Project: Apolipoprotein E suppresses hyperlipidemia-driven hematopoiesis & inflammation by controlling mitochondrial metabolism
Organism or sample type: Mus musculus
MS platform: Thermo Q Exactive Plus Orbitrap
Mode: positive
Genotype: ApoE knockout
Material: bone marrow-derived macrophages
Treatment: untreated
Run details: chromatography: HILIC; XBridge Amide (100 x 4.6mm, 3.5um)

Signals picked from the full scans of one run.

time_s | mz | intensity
227 | 824.580 | 4.2e5
227 | 702.541 | 4.0e5
227 | 268.175 | 3.9e5
227 | 772.524 | 3.8e5
227 | 728.520 | 3.7e5
227 | 866.625 | 3.0e5
227 | 186.113 | 2.7e5
227 | 800.578 | 2.6e5
227 | 156.138 | 2.5e5
227 | 590.374 | 2.3e5
227 | 852.608 | 2.0e5
228 | 316.248 | 5.1e5
228 | 842.587 | 3.6e5
228 | 339.156 | 2.3e5
228 | 360.238 | 2.1e5
228 | 828.608 | 2.0e5
228 | 374.254 | 1.2e5
228 | 230.175 | 1.0e5
230 | 468.192 | 9.3e5
230 | 285.206 | 8.6e5
230 | 114.091 | 6.1e5
230 | 353.136 | 1.7e5
232 | 744.462 | 1.6e5
233 | 671.724 | 9.5e5
233 | 663.018 | 9.5e5
233 | 675.869 | 9.4e5
233 | 690.433 | 9.1e5
233 | 649.810 | 9.0e5
233 | 656.191 | 9.0e5
233 | 645.207 | 9.0e5
233 | 654.214 | 8.7e5
233 | 658.516 | 8.5e5
233 | 680.651 | 8.4e5
233 | 670.867 | 8.4e5
233 | 661.195 | 8.4e5
233 | 676.125 | 8.3e5
233 | 667.421 | 8.3e5
233 | 695.325 | 8.2e5
233 | 654.113 | 8.2e5
233 | 656.302 | 8.1e5
233 | 667.321 | 7.9e5
233 | 649.610 | 7.8e5
233 | 658.615 | 7.7e5
233 | 675.758 | 7.7e5
233 | 690.545 | 7.7e5
233 | 641.517 | 7.5e5
233 | 665.975 | 7.5e5
233 | 700.440 | 7.4e5
233 | 640.905 | 7.4e5
233 | 654.013 | 7.3e5
233 | 651.411 | 7.3e5
233 | 695.437 | 7.3e5
233 | 646.631 | 7.1e5
233 | 676.326 | 6.6e5
233 | 671.623 | 6.6e5
233 | 661.083 | 6.6e5
233 | 667.220 | 6.3e5
233 | 705.220 | 6.2e5
233 | 676.227 | 6.2e5
233 | 658.315 | 6.1e5
233 | 661.306 | 6.0e5
233 | 651.522 | 6.0e5
233 | 689.332 | 5.9e5
233 | 675.646 | 5.9e5
233 | 641.627 | 5.8e5
233 | 645.509 | 5.7e5
233 | 636.402 | 5.7e5
233 | 649.911 | 5.7e5
233 | 710.224 | 5.7e5
233 | 670.756 | 5.7e5
233 | 671.924 | 5.7e5
233 | 684.930 | 5.6e5
233 | 649.510 | 5.6e5
233 | 705.109 | 5.4e5
233 | 710.112 | 5.4e5
233 | 690.321 | 5.4e5
233 | 685.031 | 5.4e5
233 | 685.130 | 5.2e5
233 | 636.846 | 5.2e5
233 | 646.519 | 5.0e5
233 | 681.095 | 5.0e5
233 | 653.913 | 4.9e5
233 | 646.408 | 4.9e5
233 | 700.551 | 4.7e5
233 | 680.728 | 4.7e5
233 | 641.739 | 4.6e5
233 | 665.863 | 4.6e5
233 | 693.736 | 4.5e5
233 | 641.105 | 4.4e5
233 | 640.704 | 4.3e5
233 | 632.099 | 4.3e5
233 | 661.529 | 4.3e5
233 | 631.733 | 4.3e5
233 | 685.231 | 4.3e5
233 | 702.942 | 4.0e5
233 | 658.916 | 3.9e5
233 | 720.006 | 3.9e5
233 | 685.987 | 3.8e5
233 | 667.120 | 3.8e5
233 | 686.555 | 3.7e5
